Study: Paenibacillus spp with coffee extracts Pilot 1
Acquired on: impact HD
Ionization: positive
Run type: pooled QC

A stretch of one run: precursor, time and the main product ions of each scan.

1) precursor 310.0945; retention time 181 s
++++, >60%: 238.0666
+++, 25-60%: 210.0327 282.0604 310.0953
++, 5-25%: 98.9385 110.0358 116.9523 182.0345 210.0686 239.0716

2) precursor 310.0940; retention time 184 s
++++, >60%: 238.0669
+++, 25-60%: 210.0336 282.0600 310.0929
++, 5-25%: 98.9386 182.0360 210.0694 231.1050 239.0707 283.0613

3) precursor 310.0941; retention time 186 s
++++, >60%: 238.0669
+++, 25-60%: 210.0323 282.0604
++, 5-25%: 98.9389 110.0353 116.9505 182.0352 210.0685 239.0687 310.0934

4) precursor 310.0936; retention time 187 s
++++, >60%: 238.0666
+++, 25-60%: 210.0330 282.0606 310.0921
++, 5-25%: 98.9381 110.0370 116.9525 182.0362 210.0697 239.0715

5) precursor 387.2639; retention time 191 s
++++, >60%: 205.1085
++, 5-25%: 178.0945 206.1115
+, <5%: 179.0991 196.1075 207.1126 223.1203

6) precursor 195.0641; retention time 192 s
++++, >60%: 138.0352
+++, 25-60%: 110.0358 195.0637
++, 5-25%: 83.0203 123.0096
+, <5%: 98.0236 109.0033 111.0209 139.0382 154.0445

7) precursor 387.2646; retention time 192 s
++++, >60%: 205.1083
++, 5-25%: 178.0944 206.1118
+, <5%: 110.0359 179.0963 196.1081 223.1197

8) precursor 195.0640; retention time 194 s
++++, >60%: 138.0355
+++, 25-60%: 110.0361 195.0641
++, 5-25%: 83.0204 109.0042 123.0098
+, <5%: 98.0230 111.0203 139.0383 154.0441

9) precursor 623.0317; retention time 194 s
++++, >60%: 540.0035 623.0317
+++, 25-60%: 477.9846 558.0141
++, 5-25%: 331.9414 393.9620 413.9706 415.9648 455.9812 475.9890

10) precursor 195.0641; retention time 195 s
++++, >60%: 138.0355
+++, 25-60%: 110.0362
++, 5-25%: 83.0205 123.0094 139.0386 195.0638
+, <5%: 69.0019 70.0214 109.0048 154.0450

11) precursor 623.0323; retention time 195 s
++++, >60%: 540.0029 623.0313
+++, 25-60%: 477.9847 558.0148
++, 5-25%: 331.9420 393.9621 413.9687 415.9648 455.9824 475.9892

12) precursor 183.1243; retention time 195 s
++++, >60%: 72.0379
+++, 25-60%: 98.9380
++, 5-25%: 73.0395 81.0294 99.9407 115.0203 116.9509 120.0325 123.0501 136.9968

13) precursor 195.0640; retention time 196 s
++++, >60%: 138.0353
+++, 25-60%: 110.0362
++, 5-25%: 83.0205 109.0042 123.0095 195.0639
+, <5%: 70.0224 132.9270 139.0388 154.0450

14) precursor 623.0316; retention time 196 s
++++, >60%: 540.0035 623.0317
+++, 25-60%: 477.9845 558.0145
++, 5-25%: 331.9419 393.9622 413.9693 415.9644 455.9815 475.9898

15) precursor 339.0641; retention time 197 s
++++, >60%: 154.0324 155.0400 156.0482
+++, 25-60%: 98.9386 120.0107 136.0080 183.9817 273.0814 339.0614
++, 5-25%: 157.0195

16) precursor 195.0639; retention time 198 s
++++, >60%: 138.0354
+++, 25-60%: 110.0360 195.0635
++, 5-25%: 83.0202 123.0098
+, <5%: 109.0035 132.9268 139.0391 150.9396 154.0453

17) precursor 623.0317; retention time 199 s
++++, >60%: 311.0671
++, 5-25%: 155.9831 156.0484 312.0698 477.9846 540.0035 623.0308
+, <5%: 245.0846 313.0657 558.0148

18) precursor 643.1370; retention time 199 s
++++, >60%: 333.0504
++, 5-25%: 311.0674 334.0531 335.0493 385.0394
+, <5%: 155.9834 156.0484 312.0698 349.0170 367.0277

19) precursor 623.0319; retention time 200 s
++++, >60%: 311.0673
+++, 25-60%: 540.0035 623.0312
++, 5-25%: 155.9830 156.0486 312.0706 393.9617 475.9882 477.9846 558.0143

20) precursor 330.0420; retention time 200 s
++++, >60%: 155.9829 156.0482 311.0659
+++, 25-60%: 108.0090 245.0850
++, 5-25%: 170.0254 217.9997 230.0243 312.0703 330.0448

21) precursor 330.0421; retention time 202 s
++++, >60%: 98.9394 108.0110 110.0348 156.0479 195.0621 311.0668
+++, 25-60%: 129.0767 155.9827 230.0252 268.0400

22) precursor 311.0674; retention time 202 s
++++, >60%: 156.0484
+++, 25-60%: 108.0090 155.9830
++, 5-25%: 92.0111 154.0326 157.0512 173.0319 218.0013 245.0845 311.0660

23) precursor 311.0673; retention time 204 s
++++, >60%: 156.0483
+++, 25-60%: 108.0085 155.9833
++, 5-25%: 92.0111 98.9384 154.0322 173.0311 218.0004 238.0670 245.0843

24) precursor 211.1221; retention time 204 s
++++, >60%: 98.0225 138.0966 154.0451 211.1225
+++, 25-60%: 70.0225
++, 5-25%: 86.0561 114.0564 153.0371 155.1248 183.1255

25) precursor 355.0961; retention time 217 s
++++, >60%: 243.0703 259.1013 305.0556
+++, 25-60%: 98.9385 168.0498 186.0406 200.0590 244.0752 257.0858
++, 5-25%: 187.0486

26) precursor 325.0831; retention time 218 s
++++, >60%: 108.0085 142.0320 155.9831
+++, 25-60%: 98.9380 110.0357 170.0673
++, 5-25%: 92.0115 116.9510 169.0681 203.9858

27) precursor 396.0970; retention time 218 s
++++, >60%: 204.0093 220.0063
+++, 25-60%: 169.0364
++, 5-25%: 98.9419 110.0366 180.0054 206.0092 222.0032 267.9794 313.0932

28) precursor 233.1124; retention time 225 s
++++, >60%: 191.0613 203.0625 218.0878
+++, 25-60%: 91.0160 117.0356 178.0526 204.0698 205.0779 217.0803 233.1122

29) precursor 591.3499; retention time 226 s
++++, >60%: 278.1742
++, 5-25%: 233.1128 279.1772
+, <5%: 91.0164 105.0334 117.0358 155.0583 191.0620 234.1154 280.1807

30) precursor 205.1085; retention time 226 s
++++, >60%: 202.0553 203.0622
+++, 25-60%: 190.0523
++, 5-25%: 128.0288 165.0442 178.0534 179.0593 189.0455
+, <5%: 177.0431 192.0670

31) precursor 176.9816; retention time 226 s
++++, >60%: 152.0332
++, 5-25%: 98.9386 116.9519 126.0176 128.0301 153.0374 157.9812 158.0348 163.0347 169.0414

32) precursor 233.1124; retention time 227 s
++++, >60%: 191.0612 203.0626 204.0697 218.0871
+++, 25-60%: 91.0157 117.0364 178.0522 205.0776 217.0792 233.1123

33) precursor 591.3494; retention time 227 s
++++, >60%: 278.1742
+++, 25-60%: 279.1778
++, 5-25%: 233.1125
+, <5%: 91.0154 105.0337 117.0362 155.0575 191.0618 234.1162 280.1829

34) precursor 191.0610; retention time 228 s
++++, >60%: 189.0452 191.0611
+++, 25-60%: 165.0425
++, 5-25%: 138.0355 178.0519
+, <5%: 110.0363 115.0196 152.0337 166.0472 176.0363

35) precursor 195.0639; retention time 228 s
++++, >60%: 138.0353
+++, 25-60%: 110.0357 195.0643
++, 5-25%: 83.0206 123.0098
+, <5%: 109.0044 111.0206 139.0379 154.0448 178.0511

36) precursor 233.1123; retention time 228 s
++++, >60%: 191.0613 203.0624 204.0700 218.0874
+++, 25-60%: 91.0157 117.0358 178.0522 205.0782 217.0800 233.1116

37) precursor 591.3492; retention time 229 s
++++, >60%: 278.1743
++, 5-25%: 233.1128 279.1778
+, <5%: 91.0159 105.0339 117.0359 155.0580 191.0613 234.1157 280.1807

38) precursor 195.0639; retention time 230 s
++++, >60%: 138.0354
+++, 25-60%: 110.0362 195.0637
++, 5-25%: 83.0203 109.0038 123.0097
+, <5%: 69.0018 139.0383 154.0443 178.0518

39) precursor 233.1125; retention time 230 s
++++, >60%: 191.0612 203.0625 204.0695 218.0872
+++, 25-60%: 91.0158 117.0357 178.0518 205.0777 217.0792 233.1127

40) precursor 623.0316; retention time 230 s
++++, >60%: 540.0035 623.0307
+++, 25-60%: 477.9839 558.0132
++, 5-25%: 331.9414 393.9624 413.9698 415.9639 455.9814 475.9891

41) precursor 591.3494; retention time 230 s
++++, >60%: 278.1740
++, 5-25%: 233.1122 279.1773
+, <5%: 91.0160 105.0347 117.0359 155.0559 191.0611 234.1156 280.1815

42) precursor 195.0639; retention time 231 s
++++, >60%: 138.0354
+++, 25-60%: 110.0363 195.0639
++, 5-25%: 83.0208 123.0098
+, <5%: 109.0040 111.0215 139.0380 154.0459 178.0538

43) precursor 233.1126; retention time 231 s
++++, >60%: 191.0609 203.0627 204.0696 218.0872
+++, 25-60%: 91.0158 117.0359 178.0516 205.0778 217.0800 233.1117

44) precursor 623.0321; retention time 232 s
++++, >60%: 540.0036 623.0317
+++, 25-60%: 477.9846 558.0146
++, 5-25%: 331.9418 393.9620 413.9703 415.9653 455.9815 475.9883

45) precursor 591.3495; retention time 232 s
++++, >60%: 278.1740
++, 5-25%: 233.1125 279.1776
+, <5%: 91.0160 105.0337 117.0363 155.0566 191.0627 234.1167 280.1801

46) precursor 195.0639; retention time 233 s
++++, >60%: 138.0355
+++, 25-60%: 110.0363 195.0639
++, 5-25%: 83.0206 123.0098
+, <5%: 109.0044 111.0209 139.0380 150.9404 154.0439

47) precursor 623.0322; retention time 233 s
++++, >60%: 540.0031 623.0318
+++, 25-60%: 477.9839 558.0142
++, 5-25%: 331.9409 393.9613 413.9693 415.9649 455.9820 475.9881

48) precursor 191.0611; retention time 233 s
++++, >60%: 189.0458 191.0610
+++, 25-60%: 138.0355 165.0422
++, 5-25%: 83.0221 110.0359 123.0089 178.0523
+, <5%: 91.0154 152.0318

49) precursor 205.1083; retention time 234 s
++++, >60%: 203.0623
+++, 25-60%: 202.0556
++, 5-25%: 102.9314 127.0202 155.0355 165.0433 176.0382 178.0544 189.0455 190.0530

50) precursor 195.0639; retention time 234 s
++++, >60%: 138.0353
+++, 25-60%: 110.0362 195.0639
++, 5-25%: 83.0205 123.0097
+, <5%: 69.0019 98.0223 109.0044 139.0388 154.0457

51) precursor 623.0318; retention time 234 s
++++, >60%: 540.0033 623.0319
+++, 25-60%: 477.9842 558.0138
++, 5-25%: 331.9414 393.9618 413.9692 415.9659 455.9816 475.9904

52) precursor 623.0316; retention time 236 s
++++, >60%: 540.0034 623.0314
+++, 25-60%: 393.9624 475.9893 477.9850 558.0151
++, 5-25%: 331.9414 413.9689 415.9646 455.9821

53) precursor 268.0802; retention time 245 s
++++, >60%: 184.0874 212.0853 268.0805
++, 5-25%: 98.9383 154.0423 156.0563 185.0914 196.0862 213.0869
+, <5%: 211.1212

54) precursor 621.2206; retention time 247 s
++++, >60%: 322.0920
++, 5-25%: 323.0953 540.0031
+, <5%: 324.0981 393.9620 413.9680 455.9814 475.9875 477.9850 558.0140

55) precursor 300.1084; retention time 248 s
++++, >60%: 268.0797
++, 5-25%: 184.0872 212.0849 269.0833 286.0916
+, <5%: 185.0905 213.0881 240.0821 270.0858

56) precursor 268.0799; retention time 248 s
++++, >60%: 184.0871 212.0852 268.0796
++, 5-25%: 185.0903 213.0888
+, <5%: 156.0521 168.0553 183.0787 196.0872 240.0836

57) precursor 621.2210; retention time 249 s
++++, >60%: 322.0921
++, 5-25%: 323.0955 540.0031
+, <5%: 324.0977 393.9614 413.9689 455.9823 475.9888 477.9843 558.0142

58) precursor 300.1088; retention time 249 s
++++, >60%: 268.0798
++, 5-25%: 184.0873 212.0852 269.0835 286.0918
+, <5%: 185.0908 213.0887 240.0821 270.0863

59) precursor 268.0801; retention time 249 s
++++, >60%: 184.0877 212.0846 268.0795
++, 5-25%: 185.0906 213.0885
+, <5%: 156.0524 168.0532 186.0943 196.0884 240.0811

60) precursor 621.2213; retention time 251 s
++++, >60%: 322.0920
++, 5-25%: 323.0955 477.9843 540.0038 558.0135
+, <5%: 324.0984 393.9619 413.9697 455.9818 475.9876

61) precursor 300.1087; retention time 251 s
++++, >60%: 268.0798
++, 5-25%: 184.0869 212.0853 269.0830 286.0919
+, <5%: 185.0906 213.0893 240.0826 270.0872

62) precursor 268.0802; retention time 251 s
++++, >60%: 184.0873 212.0850 268.0797
++, 5-25%: 185.0904 213.0900
+, <5%: 156.0531 168.0538 186.0947 196.0876 240.0839

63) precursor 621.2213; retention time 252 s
++++, >60%: 322.0924 540.0034
+++, 25-60%: 477.9857 558.0140
++, 5-25%: 323.0953 393.9620 413.9689 415.9652 455.9822 475.9891

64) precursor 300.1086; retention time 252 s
++++, >60%: 268.0801
++, 5-25%: 184.0882 212.0855 269.0842 286.0915
+, <5%: 185.0890 213.0889 240.0825

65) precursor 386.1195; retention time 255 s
++++, >60%: 229.0882
+++, 25-60%: 230.0943 231.1036 386.1185
++, 5-25%: 108.0097 155.9833 157.0207 202.0735 215.0721 320.1407

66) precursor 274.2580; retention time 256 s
++++, >60%: 191.0618 274.2574
+++, 25-60%: 91.0159 105.0339 117.0358 155.0583 204.0717 205.0784 218.0877 233.1121

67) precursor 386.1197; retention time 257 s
++++, >60%: 229.0885
+++, 25-60%: 230.0943 231.1025 386.1198
++, 5-25%: 98.9395 108.0086 157.0221 215.0712 232.1074 320.1357

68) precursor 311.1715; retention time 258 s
++++, >60%: 209.0946
++, 5-25%: 98.9397 111.0089 125.0256 153.0251 156.0484 191.0823 210.0986 237.0935 238.0676

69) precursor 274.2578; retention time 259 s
++++, >60%: 117.0369 191.0616 274.2576
+++, 25-60%: 91.0152 105.0342 155.0574 179.0590 205.0791 218.0890 233.1119

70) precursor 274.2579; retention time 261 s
++++, >60%: 117.0363 191.0617 218.0870
+++, 25-60%: 91.0162 105.0337 155.0576 203.0619 204.0721 205.0778 233.1111

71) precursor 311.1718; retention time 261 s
++++, >60%: 268.0792
+++, 25-60%: 98.9386 209.0942
++, 5-25%: 116.9495 155.0551 184.0869 191.0827 212.0845 238.0656 269.0838

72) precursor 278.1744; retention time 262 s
++++, >60%: 105.0336 117.0356 191.0612 218.0869 233.1129
+++, 25-60%: 91.0155 155.0568 179.0595 203.0633 205.0785

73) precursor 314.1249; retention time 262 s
++++, >60%: 268.0798
++, 5-25%: 184.0871 212.0854 269.0833 286.0921
+, <5%: 185.0909 213.0884 270.0863

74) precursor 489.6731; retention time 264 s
++++, >60%: 342.1056
+++, 25-60%: 328.0893 333.1005
++, 5-25%: 268.0802 314.0727 319.0841 343.1085 489.6729
+, <5%: 329.0922 334.1008

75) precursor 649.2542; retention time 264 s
++++, >60%: 336.1094
+++, 25-60%: 337.1119
++, 5-25%: 333.1001 338.1149 342.1054
+, <5%: 308.0754 319.0837 328.0891 336.3510 489.6727

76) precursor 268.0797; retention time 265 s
++++, >60%: 184.0872 212.0850 268.0799
++, 5-25%: 185.0906 213.0882
+, <5%: 156.0528 168.0534 183.0792 196.0886 240.0829

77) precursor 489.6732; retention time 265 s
++++, >60%: 342.1056
+++, 25-60%: 328.0893 333.1001
++, 5-25%: 268.0801 314.0730 319.0841 343.1086 489.6728
+, <5%: 329.0924 388.0983

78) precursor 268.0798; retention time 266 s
++++, >60%: 184.0872 212.0851 268.0798
++, 5-25%: 185.0906 213.0885
+, <5%: 156.0521 168.0541 186.0939 196.0886 240.0824

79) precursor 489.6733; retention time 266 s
++++, >60%: 342.1054
+++, 25-60%: 328.0892 333.1003
++, 5-25%: 268.0797 314.0728 319.0840 343.1078 489.6727
+, <5%: 329.0919 334.1020

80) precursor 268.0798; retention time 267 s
++++, >60%: 184.0872 212.0851 268.0798
++, 5-25%: 185.0906 213.0888
+, <5%: 156.0528 168.0535 183.0786 196.0884 240.0822

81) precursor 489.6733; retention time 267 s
++++, >60%: 342.1056
+++, 25-60%: 328.0891 333.1003
++, 5-25%: 268.0802 314.0731 319.0838 343.1085 489.6734
+, <5%: 329.0922 388.0985

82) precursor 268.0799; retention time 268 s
++++, >60%: 184.0874 212.0851 268.0797
++, 5-25%: 185.0907 213.0887
+, <5%: 156.0528 168.0541 183.0791 196.0885 240.0824

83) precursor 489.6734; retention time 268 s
++++, >60%: 342.1054
+++, 25-60%: 328.0890 333.1002
++, 5-25%: 268.0801 314.0728 319.0839 336.1084 343.1086 489.6736
+, <5%: 329.0906

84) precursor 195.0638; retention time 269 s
++++, >60%: 138.0352
+++, 25-60%: 110.0361 195.0638
++, 5-25%: 83.0203 123.0097
+, <5%: 109.0044 111.0388 139.0386 154.0436 184.0875

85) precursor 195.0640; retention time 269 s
++++, >60%: 138.0354
++, 5-25%: 83.0202 109.0048 110.0364 123.0094 195.0639
+, <5%: 98.0224 111.0199 139.0382 184.0854

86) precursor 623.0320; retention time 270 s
++++, >60%: 540.0031 623.0312
+++, 25-60%: 477.9839 558.0137
++, 5-25%: 331.9425 393.9620 413.9696 415.9646 455.9813 475.9891

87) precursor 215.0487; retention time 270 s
++++, >60%: 184.0884 212.0852
+++, 25-60%: 132.9271 162.0626 190.0618
++, 5-25%: 98.9398 102.9701 150.9417 170.0695 213.0882

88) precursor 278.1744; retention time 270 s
++++, >60%: 117.0358 191.0614 218.0882 233.1124
+++, 25-60%: 91.0155 105.0341 155.0565 179.0592 204.0692 205.0780

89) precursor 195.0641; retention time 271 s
++++, >60%: 138.0355
+++, 25-60%: 110.0364 195.0641
++, 5-25%: 83.0202 109.0037 123.0101
+, <5%: 69.0022 70.0229 139.0384 154.0442

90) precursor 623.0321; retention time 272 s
++++, >60%: 540.0032 623.0309
+++, 25-60%: 477.9838 558.0150
++, 5-25%: 331.9412 393.9618 413.9686 415.9652 455.9810 475.9888

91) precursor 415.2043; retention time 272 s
++++, >60%: 119.0520
++, 5-25%: 107.0495 120.0552 135.0492 334.0830 336.1069 337.1092
+, <5%: 91.0171 133.0356 136.0515

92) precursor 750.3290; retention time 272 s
++++, >60%: 336.1091
+++, 25-60%: 437.1867
++, 5-25%: 337.1127 438.1908
+, <5%: 338.1113 354.1211 439.1940

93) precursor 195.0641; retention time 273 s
++++, >60%: 138.0355
+++, 25-60%: 110.0364
++, 5-25%: 83.0205 109.0042 123.0102 195.0644
+, <5%: 69.0018 120.9956 139.0376 154.0457

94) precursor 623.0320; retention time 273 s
++++, >60%: 540.0038 623.0317
+++, 25-60%: 477.9846 558.0144
++, 5-25%: 331.9418 393.9626 413.9700 415.9659 455.9814 475.9890

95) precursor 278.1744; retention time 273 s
++++, >60%: 117.0363 191.0612
+++, 25-60%: 91.0160 105.0343 155.0575 179.0595 203.0626 205.0782 218.0871 233.1129

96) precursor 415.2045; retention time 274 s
++++, >60%: 119.0521
+++, 25-60%: 336.1082
++, 5-25%: 91.0153 104.9577 107.0514 120.0554 133.0326 135.0479 252.9507 409.1456

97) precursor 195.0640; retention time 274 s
++++, >60%: 138.0354
+++, 25-60%: 110.0362 195.0637
++, 5-25%: 83.0206 123.0097
+, <5%: 69.0019 109.0048 111.0207 139.0388 154.0441

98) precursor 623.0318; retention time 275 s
++++, >60%: 540.0032 623.0317
+++, 25-60%: 477.9845 558.0162
++, 5-25%: 331.9431 393.9625 413.9696 415.9644 455.9823 475.9886

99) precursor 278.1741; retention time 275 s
++++, >60%: 117.0358 191.0614 218.0876
+++, 25-60%: 91.0159 105.0341 155.0565 179.0601 203.0633 205.0783 233.1126

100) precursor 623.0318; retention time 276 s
++++, >60%: 540.0030 623.0308
+++, 25-60%: 393.9619 477.9841 558.0150
++, 5-25%: 331.9409 413.9687 415.9641 455.9823 475.9884

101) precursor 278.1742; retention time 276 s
++++, >60%: 191.0610 218.0870 233.1124
+++, 25-60%: 91.0166 105.0339 117.0358 155.0564 178.0518 203.0631 205.0781

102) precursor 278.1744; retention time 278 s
++++, >60%: 105.0339 117.0364 191.0617 218.0881 233.1124
+++, 25-60%: 91.0160 179.0601 203.0626 204.0702 205.0779

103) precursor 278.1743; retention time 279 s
++++, >60%: 191.0614 233.1124
+++, 25-60%: 91.0161 105.0339 117.0360 155.0577 179.0593 203.0630 205.0779 218.0870

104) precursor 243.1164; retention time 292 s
++++, >60%: 98.9379
+++, 25-60%: 116.9514
++, 5-25%: 102.9293 120.0491 134.9646 152.9778 154.0462
+, <5%: 98.0244 103.0181 124.0531

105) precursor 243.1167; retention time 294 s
++++, >60%: 98.9384
+++, 25-60%: 116.9529
++, 5-25%: 120.0474 134.9654 152.9790 154.0464
+, <5%: 98.0232 102.9306 153.0389 194.9893

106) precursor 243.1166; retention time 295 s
++++, >60%: 98.9381
+++, 25-60%: 116.9518 134.9650
++, 5-25%: 102.9321 120.0466 152.9766 154.0455 172.0892
+, <5%: 90.9391 124.0524

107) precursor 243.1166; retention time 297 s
++++, >60%: 98.9383
+++, 25-60%: 116.9529
++, 5-25%: 120.0477 134.9646 152.9788 154.0441 172.0863
+, <5%: 98.0245 124.0552 243.1146

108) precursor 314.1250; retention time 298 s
++++, >60%: 268.0783
++, 5-25%: 184.0867 212.0837 269.0838
+, <5%: 128.0316 134.9656 185.0922 213.0919 240.0804 286.0904

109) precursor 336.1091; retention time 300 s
++++, >60%: 336.1085
++, 5-25%: 98.9393 104.9559 116.9522 308.0771
+, <5%: 186.9712 256.9468 274.9575

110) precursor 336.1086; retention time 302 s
++++, >60%: 336.1078
++, 5-25%: 98.9375 104.9565 308.0721
+, <5%: 95.0508 186.9701

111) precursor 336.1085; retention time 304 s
++++, >60%: 336.1084
++, 5-25%: 104.9574 308.0766
+, <5%: 90.9397 116.9530

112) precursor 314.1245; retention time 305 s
++++, >60%: 268.0804
++, 5-25%: 184.0845 212.0866 269.0831
+, <5%: 116.9536 213.0901

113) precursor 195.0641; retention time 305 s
++++, >60%: 138.0354
+++, 25-60%: 110.0361
++, 5-25%: 83.0202 109.0043 123.0097 195.0639
+, <5%: 69.0008 98.0227 139.0375 154.0455

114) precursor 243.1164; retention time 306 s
++++, >60%: 98.9380
+++, 25-60%: 116.9518
++, 5-25%: 120.0484 124.0542 134.9663 154.0451
+, <5%: 104.9550 158.9726

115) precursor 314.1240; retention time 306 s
++++, >60%: 268.0797
++, 5-25%: 184.0864 212.0860 213.0878 269.0859
+, <5%: 98.9386 240.0778 286.0881

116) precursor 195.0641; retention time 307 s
++++, >60%: 138.0355
+++, 25-60%: 110.0360
++, 5-25%: 83.0204 109.0041 123.0101 139.0381 195.0642
+, <5%: 69.0018 98.0224 111.0215

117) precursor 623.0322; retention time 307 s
++++, >60%: 540.0033 623.0316
+++, 25-60%: 477.9839 558.0143
++, 5-25%: 331.9424 393.9620 413.9696 415.9651 455.9816 475.9892

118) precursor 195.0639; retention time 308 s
++++, >60%: 138.0355
+++, 25-60%: 110.0360 195.0637
++, 5-25%: 83.0205 109.0040 123.0098
+, <5%: 70.0229 98.0223 139.0373 154.0444
